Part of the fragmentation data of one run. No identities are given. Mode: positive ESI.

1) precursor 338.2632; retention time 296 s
94.925 = 37, 115.036 = 17, 211.997 = 25, 231.856 = 13, 234.908 = 24, 244.998 = 25, 262.149 = 19, 276.327 = 3, 297.012 = 14, 336.222 = 20,
338.262 = 100

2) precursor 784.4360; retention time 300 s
157.091 = 15, 171.140 = 18, 172.102 = 24, 183.102 = 20, 219.099 = 17, 287.152 = 15, 301.155 = 15, 347.076 = 22, 468.114 = 26, 564.239 = 17,
586.975 = 18, 655.321 = 18, 659.010 = 21, 660.707 = 14, 698.193 = 15, 718.345 = 14, 730.112 = 18, 736.158 = 21, 741.887 = 16, 755.189 = 16,
760.388 = 24, 780.466 = 20, 781.301 = 18, 781.954 = 20, 781.993 = 15, 782.439 = 30, 782.922 = 21, 784.434 = 100

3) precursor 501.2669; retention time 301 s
98.987 = 56, 194.107 = 46, 231.168 = 61, 238.955 = 64, 273.005 = 54, 305.116 = 61, 306.881 = 59, 325.080 = 50, 325.198 = 73, 341.990 = 51,
346.991 = 50, 363.202 = 47, 374.180 = 47, 378.961 = 79, 415.255 = 49, 443.135 = 90, 444.312 = 46, 447.245 = 49, 463.797 = 36, 466.248 = 74,
467.267 = 44, 485.351 = 43, 493.952 = 100, 498.389 = 57, 499.180 = 47, 499.266 = 83, 499.349 = 56, 499.589 = 84

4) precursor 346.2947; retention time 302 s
76.028 = 44, 156.040 = 5, 162.013 = 24, 211.794 = 34, 227.200 = 38, 228.110 = 39, 229.821 = 30, 247.167 = 37, 251.949 = 49, 286.131 = 37,
344.191 = 46, 344.719 = 19, 346.290 = 100

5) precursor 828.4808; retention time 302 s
158.040 = 50, 171.141 = 48, 305.923 = 52, 343.151 = 36, 390.953 = 38, 458.903 = 43, 497.053 = 44, 499.336 = 68, 533.297 = 44, 600.315 = 39,
638.880 = 37, 667.061 = 46, 670.329 = 42, 680.866 = 51, 760.910 = 58, 761.953 = 45, 781.396 = 50, 784.793 = 51, 796.977 = 48, 797.286 = 45,
812.468 = 40, 825.059 = 68, 825.482 = 44, 825.965 = 100, 826.243 = 55, 826.386 = 46, 826.506 = 42, 826.546 = 37

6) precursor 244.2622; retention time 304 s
136.867 = 18, 187.110 = 10, 211.184 = 20, 226.943 = 23, 242.276 = 21, 244.264 = 100

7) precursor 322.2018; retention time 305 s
115.050 = 15, 119.980 = 2, 128.064 = 17, 140.038 = 100, 140.852 = 19, 141.039 = 16, 142.037 = 14, 181.112 = 12, 182.037 = 14, 214.106 = 13,
231.056 = 19, 253.227 = 4, 280.127 = 13, 289.220 = 15

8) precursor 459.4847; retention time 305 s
164.898 = 48, 173.067 = 50, 185.033 = 31, 201.929 = 30, 204.903 = 25, 213.161 = 38, 229.161 = 48, 230.252 = 100, 231.250 = 30, 267.958 = 43,
268.014 = 50, 269.864 = 26, 291.176 = 24, 360.167 = 25, 376.125 = 48, 378.153 = 25, 397.901 = 27, 409.170 = 25, 418.099 = 32, 418.156 = 26,
419.145 = 24, 420.157 = 36, 421.230 = 24, 439.247 = 27, 456.204 = 45, 457.208 = 35, 457.268 = 35, 457.374 = 37

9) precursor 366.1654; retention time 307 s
123.080 = 18, 135.006 = 19, 151.010 = 23, 240.236 = 25, 267.197 = 8, 277.061 = 16, 282.932 = 15, 305.175 = 20, 323.224 = 17, 324.072 = 16,
346.173 = 10, 360.148 = 16, 364.193 = 18, 366.169 = 100

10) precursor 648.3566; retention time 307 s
134.999 = 71, 265.096 = 60, 279.199 = 69, 317.209 = 50, 321.170 = 82, 332.387 = 55, 354.045 = 81, 360.945 = 100, 363.081 = 48, 367.165 = 65,
395.210 = 63, 433.299 = 58, 467.211 = 76, 473.131 = 90, 494.089 = 61, 494.983 = 48, 499.283 = 48, 505.273 = 55, 522.679 = 55, 536.938 = 63,
551.324 = 50, 560.907 = 65, 590.210 = 58, 616.335 = 76, 621.613 = 63, 631.382 = 61, 632.377 = 48, 645.403 = 58

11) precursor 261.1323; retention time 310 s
129.075 = 7, 153.978 = 7, 162.007 = 55, 171.940 = 55, 174.999 = 77, 211.114 = 84, 239.041 = 45, 259.111 = 100

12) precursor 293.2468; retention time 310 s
114.965 = 39, 142.125 = 22, 154.047 = 28, 160.135 = 100, 160.915 = 25, 160.935 = 17, 161.145 = 36, 162.134 = 30, 179.106 = 46, 195.020 = 37,
207.014 = 24, 211.757 = 23, 231.247 = 35, 253.100 = 42, 260.714 = 25, 273.183 = 29, 273.216 = 42, 273.242 = 26, 291.142 = 24

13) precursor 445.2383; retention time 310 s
132.984 = 15, 171.057 = 13, 171.139 = 17, 172.144 = 18, 211.965 = 11, 215.094 = 10, 218.079 = 17, 226.149 = 16, 241.138 = 20, 278.049 = 17,
285.166 = 15, 295.187 = 13, 296.148 = 22, 307.268 = 25, 308.186 = 19, 308.274 = 18, 355.841 = 13, 370.651 = 15, 376.205 = 11, 382.950 = 12,
385.240 = 16, 387.176 = 15, 391.193 = 13, 427.301 = 15, 442.744 = 14, 443.242 = 14, 443.266 = 19, 445.239 = 100

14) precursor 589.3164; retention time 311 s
95.111 = 37, 107.086 = 36, 146.958 = 30, 171.101 = 49, 198.894 = 53, 203.118 = 37, 213.110 = 36, 259.966 = 30, 261.106 = 38, 281.942 = 32,
288.993 = 42, 352.160 = 30, 353.899 = 38, 365.193 = 37, 383.203 = 38, 401.220 = 100, 402.815 = 34, 410.322 = 37, 411.222 = 39, 415.233 = 31,
454.680 = 32, 491.011 = 46, 503.306 = 44, 535.297 = 34, 553.289 = 35, 571.302 = 66, 572.305 = 58, 575.356 = 37

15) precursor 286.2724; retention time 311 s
98.975 = 32, 123.117 = 27, 173.154 = 48, 187.165 = 24, 190.231 = 21, 191.177 = 28, 197.018 = 24, 205.006 = 35, 215.044 = 20, 240.233 = 28,
243.238 = 27, 257.131 = 39, 266.215 = 28, 268.262 = 100, 269.276 = 24, 271.203 = 11, 284.135 = 17

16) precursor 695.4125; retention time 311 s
135.004 = 26, 135.083 = 27, 136.007 = 25, 147.112 = 26, 167.989 = 29, 173.130 = 20, 191.105 = 32, 200.064 = 29, 208.126 = 20, 209.052 = 25,
216.029 = 29, 242.168 = 25, 353.188 = 20, 374.851 = 24, 419.247 = 19, 438.272 = 26, 476.002 = 26, 498.221 = 25, 516.270 = 34, 563.347 = 20,
622.239 = 23, 632.442 = 21, 633.178 = 23, 660.662 = 37, 693.103 = 28, 693.405 = 19, 693.459 = 21, 695.416 = 100

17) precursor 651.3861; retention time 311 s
117.156 = 62, 134.035 = 57, 134.999 = 68, 172.910 = 54, 179.877 = 67, 242.930 = 94, 265.099 = 62, 268.705 = 63, 304.005 = 71, 306.934 = 76,
310.164 = 59, 327.849 = 40, 332.895 = 41, 347.715 = 100, 349.197 = 73, 377.936 = 78, 388.956 = 49, 404.242 = 68, 404.942 = 44, 419.219 = 68,
419.259 = 52, 435.265 = 43, 480.951 = 46, 521.301 = 46, 589.375 = 59, 609.345 = 44, 638.442 = 60, 649.366 = 63

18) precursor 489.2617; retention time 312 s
109.101 = 19, 133.087 = 25, 155.114 = 33, 157.088 = 20, 161.094 = 19, 171.138 = 27, 226.943 = 16, 230.156 = 18, 241.141 = 31, 244.991 = 22,
269.188 = 24, 272.210 = 14, 287.193 = 15, 301.080 = 18, 337.855 = 27, 380.995 = 16, 387.220 = 23, 395.025 = 23, 425.189 = 15, 427.199 = 16,
451.993 = 27, 470.849 = 17, 471.203 = 16, 486.242 = 21, 486.304 = 28, 487.191 = 21, 487.244 = 17, 489.267 = 100

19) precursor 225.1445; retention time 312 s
105.008 = 92, 112.995 = 83, 116.926 = 77, 130.999 = 40, 137.130 = 54, 142.957 = 75, 180.085 = 96, 182.981 = 75, 185.106 = 77, 190.168 = 46,
195.121 = 79, 205.128 = 100, 208.169 = 83, 223.092 = 88, 225.144 = 92

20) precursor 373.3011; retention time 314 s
129.057 = 51, 179.885 = 15, 221.140 = 51, 241.147 = 38, 253.217 = 87, 254.051 = 38, 254.216 = 37, 254.252 = 100, 268.203 = 46, 287.163 = 73,
287.270 = 9, 289.128 = 46, 298.173 = 56, 317.096 = 37, 321.973 = 61, 326.967 = 17, 328.159 = 20, 335.216 = 43, 343.007 = 21, 347.299 = 38,
370.161 = 46

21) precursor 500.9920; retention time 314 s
107.959 = 34, 143.009 = 56, 167.137 = 48, 173.078 = 73, 176.905 = 49, 211.213 = 62, 231.075 = 34, 252.932 = 45, 270.957 = 51, 302.127 = 36,
323.196 = 45, 353.225 = 38, 377.972 = 100, 386.206 = 52, 408.269 = 58, 409.150 = 60, 430.896 = 34, 432.947 = 79, 440.061 = 45, 442.984 = 42,
465.213 = 55, 484.024 = 42, 485.852 = 49, 498.185 = 51, 498.301 = 52, 499.203 = 59, 499.265 = 63, 499.319 = 78

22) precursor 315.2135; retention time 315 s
113.996 = 100, 135.000 = 86, 183.903 = 76, 222.038 = 70, 239.235 = 78, 242.016 = 98, 257.115 = 94, 266.267 = 58, 266.982 = 64, 280.161 = 88,
281.241 = 72, 295.215 = 78, 296.186 = 40, 298.286 = 68, 313.101 = 32, 313.161 = 94

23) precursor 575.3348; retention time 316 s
97.111 = 28, 135.080 = 24, 179.898 = 27, 188.102 = 28, 217.136 = 22, 227.131 = 38, 245.141 = 27, 367.371 = 26, 368.253 = 22, 387.230 = 75,
387.274 = 28, 391.185 = 28, 399.247 = 25, 409.883 = 29, 415.235 = 50, 435.169 = 33, 438.363 = 26, 451.946 = 27, 472.231 = 27, 497.590 = 26,
531.249 = 26, 538.332 = 24, 539.335 = 43, 540.286 = 27, 541.337 = 25, 555.347 = 27, 557.331 = 100, 573.317 = 25

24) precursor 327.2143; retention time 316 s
112.847 = 35, 135.080 = 36, 149.130 = 49, 150.870 = 38, 151.144 = 20, 152.904 = 22, 239.176 = 37, 253.030 = 32, 265.855 = 14, 268.242 = 11,
269.949 = 38, 274.187 = 48, 283.143 = 34, 283.823 = 42, 283.927 = 39, 285.001 = 14, 285.276 = 100, 285.805 = 13, 286.057 = 23, 286.195 = 29,
291.196 = 33, 296.950 = 34, 305.154 = 66, 311.146 = 53, 325.141 = 40, 325.186 = 30, 325.277 = 33, 327.215 = 34

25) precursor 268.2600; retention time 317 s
129.084 = 82, 233.118 = 100, 234.094 = 82, 266.137 = 77

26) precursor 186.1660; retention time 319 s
98.967 = 37, 142.125 = 38, 143.958 = 32, 144.989 = 32, 149.135 = 38, 156.132 = 39, 163.941 = 35, 184.114 = 27, 186.166 = 100

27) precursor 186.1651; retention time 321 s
125.073 = 23, 143.993 = 18, 145.930 = 15, 170.057 = 18, 186.168 = 100

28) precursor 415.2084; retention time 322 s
116.058 = 26, 119.085 = 27, 133.105 = 29, 203.916 = 29, 233.127 = 47, 241.138 = 26, 245.113 = 34, 256.107 = 33, 277.158 = 26, 281.141 = 24,
295.119 = 34, 329.108 = 28, 342.712 = 30, 368.233 = 59, 368.762 = 40, 371.246 = 100, 372.197 = 25, 372.246 = 69, 373.239 = 31, 374.986 = 24,
395.270 = 24, 413.089 = 33, 413.182 = 25, 413.218 = 24, 413.283 = 26, 413.298 = 24, 413.310 = 30, 415.211 = 25

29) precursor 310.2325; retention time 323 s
86.954 = 7, 118.892 = 17, 135.111 = 17, 163.096 = 14, 178.971 = 18, 189.020 = 12, 195.126 = 11, 220.986 = 9, 249.143 = 4, 255.757 = 16,
261.283 = 2, 263.989 = 12, 264.167 = 15, 268.261 = 20, 271.262 = 13, 286.812 = 7, 291.207 = 11, 293.797 = 9, 303.017 = 12, 308.250 = 10,
310.236 = 100

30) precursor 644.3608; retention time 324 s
91.058 = 46, 162.061 = 43, 199.162 = 44, 267.092 = 51, 281.174 = 46, 355.293 = 49, 400.860 = 56, 409.247 = 52, 438.764 = 64, 441.273 = 50,
443.235 = 46, 455.223 = 43, 503.615 = 51, 525.248 = 43, 525.335 = 46, 526.850 = 44, 533.163 = 44, 570.973 = 59, 588.302 = 49, 625.769 = 70,
629.004 = 54, 631.707 = 66, 635.062 = 70, 637.281 = 57, 641.040 = 44, 641.357 = 100, 642.324 = 90, 642.403 = 74

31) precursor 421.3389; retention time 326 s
109.030 = 9, 121.103 = 6, 138.064 = 9, 139.861 = 15, 149.004 = 10, 179.146 = 11, 192.177 = 9, 199.943 = 7, 208.899 = 12, 216.858 = 12,
234.183 = 10, 277.937 = 13, 295.190 = 6, 312.284 = 8, 318.282 = 100, 319.282 = 17, 320.290 = 6, 339.206 = 11, 346.943 = 12, 362.880 = 7,
363.149 = 15, 363.158 = 10, 363.173 = 14, 364.148 = 9, 374.231 = 9, 419.200 = 12, 419.292 = 18, 421.339 = 18

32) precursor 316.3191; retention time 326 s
81.986 = 11, 121.967 = 10, 125.095 = 13, 134.999 = 7, 181.037 = 6, 224.855 = 17, 249.960 = 12, 279.225 = 8, 314.144 = 13, 314.329 = 11,
316.319 = 100

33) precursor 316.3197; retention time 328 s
187.791 = 8, 225.987 = 2, 227.924 = 17, 230.107 = 14, 241.150 = 14, 258.057 = 14, 265.271 = 7, 268.092 = 9, 268.894 = 15, 269.250 = 11,
276.075 = 8, 282.189 = 2, 297.211 = 15, 298.205 = 12, 314.316 = 12, 316.322 = 100

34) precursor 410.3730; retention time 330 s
109.099 = 55, 135.115 = 73, 139.154 = 100, 144.891 = 88, 169.085 = 93, 174.032 = 95, 197.994 = 61, 252.265 = 73, 278.268 = 82, 298.967 = 62,
306.285 = 55, 308.333 = 61, 315.005 = 95, 321.199 = 82, 321.309 = 62, 338.351 = 66, 338.365 = 93, 342.241 = 82, 351.018 = 66, 353.031 = 62,
376.328 = 64, 383.224 = 88, 388.070 = 57, 391.197 = 62, 393.349 = 80, 401.900 = 71, 408.711 = 86, 408.852 = 66

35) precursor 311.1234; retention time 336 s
137.859 = 10, 142.939 = 31, 144.934 = 4, 165.123 = 6, 172.095 = 4, 205.086 = 9, 217.923 = 8, 250.193 = 5, 268.265 = 10, 278.149 = 2,
287.908 = 1, 293.204 = 9, 294.363 = 6, 309.036 = 8, 309.239 = 9, 311.127 = 100

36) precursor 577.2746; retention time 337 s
90.984 = 9, 101.035 = 11, 110.130 = 8, 142.938 = 25, 214.768 = 10, 245.146 = 9, 262.136 = 4, 263.268 = 2, 278.179 = 8, 284.092 = 3,
284.787 = 6, 300.887 = 6, 310.697 = 7, 311.127 = 100, 311.262 = 2, 312.131 = 19, 313.117 = 34, 329.133 = 5, 369.243 = 11, 418.266 = 5,
444.754 = 9, 452.929 = 6, 491.112 = 2, 517.265 = 6, 547.797 = 5, 572.543 = 4, 575.318 = 6, 575.437 = 4

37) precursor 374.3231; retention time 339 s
83.868 = 7, 97.097 = 7, 104.106 = 5, 111.116 = 5, 123.894 = 5, 125.041 = 7, 135.148 = 5, 184.103 = 5, 246.155 = 6, 249.142 = 5,
252.765 = 5, 255.231 = 30, 256.236 = 10, 256.308 = 4, 262.078 = 8, 267.141 = 5, 268.271 = 8, 274.279 = 6, 280.314 = 8, 281.014 = 7,
282.297 = 5, 290.996 = 5, 304.977 = 6, 333.153 = 5, 347.222 = 7, 353.207 = 7, 372.306 = 15, 374.327 = 100

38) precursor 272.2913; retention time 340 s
123.117 = 100, 159.080 = 60, 216.990 = 92

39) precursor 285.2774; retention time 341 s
107.088 = 28, 109.099 = 25, 139.109 = 47, 145.899 = 32, 155.181 = 34, 167.858 = 38, 174.074 = 9, 177.109 = 37, 199.825 = 5, 200.943 = 28,
223.160 = 43, 225.186 = 38, 243.231 = 27, 248.254 = 52, 283.151 = 33, 285.280 = 100

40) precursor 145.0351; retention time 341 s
76.872 = 58, 80.916 = 48, 99.100 = 40, 104.049 = 70, 104.955 = 40, 105.951 = 34, 111.104 = 100, 120.015 = 70, 120.109 = 33, 121.966 = 65,
123.970 = 50, 126.040 = 65, 129.113 = 53, 131.962 = 53, 132.070 = 37, 133.958 = 43, 134.138 = 30, 138.120 = 49

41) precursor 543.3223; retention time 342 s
182.089 = 41, 209.043 = 37, 228.186 = 50, 272.904 = 50, 285.879 = 40, 298.908 = 36, 304.943 = 40, 311.125 = 42, 333.008 = 40, 337.263 = 41,
340.142 = 45, 363.229 = 46, 373.150 = 35, 399.236 = 45, 429.204 = 48, 431.875 = 41, 432.289 = 59, 436.254 = 34, 448.927 = 61, 453.319 = 38,
454.926 = 55, 481.065 = 38, 487.287 = 36, 498.488 = 38, 507.490 = 35, 528.345 = 41, 540.398 = 38, 543.315 = 100

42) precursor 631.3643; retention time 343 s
135.004 = 9, 168.110 = 12, 174.000 = 11, 183.180 = 11, 190.770 = 12, 200.179 = 10, 221.116 = 10, 300.925 = 11, 302.304 = 11, 311.135 = 10,
314.963 = 9, 331.064 = 9, 350.001 = 9, 371.253 = 11, 381.189 = 11, 385.166 = 10, 407.072 = 10, 407.240 = 12, 417.225 = 9, 459.279 = 10,
465.037 = 10, 500.663 = 10, 537.132 = 10, 543.831 = 10, 615.358 = 14, 615.397 = 10, 627.991 = 16, 631.367 = 100

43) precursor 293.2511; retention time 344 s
140.111 = 43, 142.124 = 22, 156.901 = 22, 158.960 = 27, 160.131 = 100, 177.128 = 26, 186.965 = 29, 233.291 = 20, 239.013 = 15, 240.005 = 22,
272.171 = 15, 273.107 = 28, 273.221 = 35, 274.222 = 31, 289.179 = 39, 291.190 = 30, 291.235 = 34

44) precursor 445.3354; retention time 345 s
192.903 = 3, 201.160 = 4, 238.915 = 7, 309.355 = 8, 312.123 = 3, 330.008 = 7, 333.153 = 9, 335.183 = 8, 342.276 = 8, 353.008 = 7,
355.188 = 7, 359.865 = 4, 361.210 = 6, 363.108 = 8, 383.158 = 5, 397.151 = 7, 403.186 = 7, 409.267 = 7, 415.227 = 3, 420.144 = 8,
442.339 = 10, 443.242 = 7, 445.339 = 100

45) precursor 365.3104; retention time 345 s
139.008 = 6, 151.958 = 9, 157.968 = 6, 180.116 = 1, 210.101 = 9, 239.149 = 5, 247.170 = 7, 277.105 = 12, 300.800 = 6, 307.715 = 5,
322.359 = 10, 323.167 = 7, 325.131 = 3, 339.141 = 9, 345.126 = 7, 355.995 = 7, 358.029 = 6, 363.172 = 5, 363.241 = 5, 363.301 = 11,
365.315 = 100

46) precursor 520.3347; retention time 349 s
98.987 = 23, 104.105 = 30, 109.095 = 19, 116.114 = 24, 151.085 = 26, 166.060 = 25, 183.070 = 20, 199.164 = 22, 205.893 = 26, 259.164 = 28,
313.213 = 28, 327.139 = 26, 328.061 = 20, 394.020 = 20, 394.209 = 40, 420.891 = 24, 427.144 = 29, 428.148 = 19, 433.489 = 23, 462.183 = 19,
475.940 = 27, 480.466 = 23, 480.497 = 27, 502.321 = 25, 505.362 = 23, 517.309 = 26, 517.939 = 26, 520.332 = 100

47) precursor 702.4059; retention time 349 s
135.002 = 17, 195.146 = 22, 199.169 = 17, 305.923 = 14, 306.682 = 15, 315.005 = 15, 320.190 = 16, 347.967 = 14, 350.243 = 19, 365.683 = 18,
375.213 = 23, 463.236 = 15, 477.322 = 13, 485.680 = 17, 500.275 = 14, 515.325 = 18, 590.056 = 15, 623.366 = 15, 636.899 = 14, 645.193 = 15,
692.050 = 18, 695.730 = 14, 699.392 = 22, 699.442 = 16, 699.888 = 19, 699.927 = 14, 700.904 = 17, 702.416 = 100

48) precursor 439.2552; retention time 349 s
137.056 = 26, 198.157 = 41, 199.122 = 13, 215.129 = 54, 237.103 = 51, 248.006 = 30, 272.893 = 16, 287.317 = 32, 311.121 = 37, 319.130 = 39,
327.208 = 33, 334.141 = 29, 343.659 = 54, 357.125 = 26, 376.235 = 29, 380.198 = 44, 385.061 = 12, 386.973 = 12, 394.688 = 5, 437.143 = 11,
437.196 = 70, 437.236 = 82, 437.277 = 39, 437.380 = 48, 439.257 = 100

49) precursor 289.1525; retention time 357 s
81.954 = 5, 106.136 = 30, 131.086 = 34, 132.991 = 37, 144.104 = 40, 149.091 = 33, 165.095 = 35, 177.931 = 42, 209.945 = 33, 223.068 = 34,
233.092 = 53, 234.097 = 24, 247.029 = 36, 273.219 = 29, 276.942 = 5, 287.115 = 42, 289.149 = 100

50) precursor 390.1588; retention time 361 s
127.147 = 23, 157.053 = 22, 192.939 = 25, 195.104 = 28, 202.971 = 23, 221.127 = 27, 223.140 = 30, 224.136 = 19, 225.146 = 24, 226.158 = 24,
233.024 = 30, 243.159 = 59, 261.171 = 22, 269.185 = 31, 269.240 = 24, 272.969 = 30, 287.193 = 26, 333.241 = 25, 348.677 = 24, 349.138 = 100,
350.143 = 31, 351.056 = 22, 367.141 = 60, 368.162 = 23, 385.166 = 17, 386.171 = 29, 388.316 = 18, 388.345 = 19

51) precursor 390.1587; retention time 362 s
119.934 = 33, 123.047 = 50, 140.918 = 35, 157.058 = 59, 205.893 = 48, 213.955 = 43, 215.153 = 45, 223.140 = 44, 225.156 = 100, 235.143 = 70,
243.157 = 37, 253.214 = 34, 255.226 = 36, 259.152 = 34, 261.174 = 39, 267.021 = 34, 270.237 = 40, 284.783 = 47, 291.214 = 39, 308.298 = 33,
347.826 = 32, 349.137 = 99, 349.417 = 40, 350.780 = 38, 353.745 = 55, 367.143 = 90, 368.165 = 40, 369.161 = 44

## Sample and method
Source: Homo sapiens
Mass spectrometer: maXis
Sample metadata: extract: ethanol-water (1:1); method: electrospray ionization (positive), C18 reverse phase, maXis Impact; material: skin swab; clinical group: healthy
Dataset: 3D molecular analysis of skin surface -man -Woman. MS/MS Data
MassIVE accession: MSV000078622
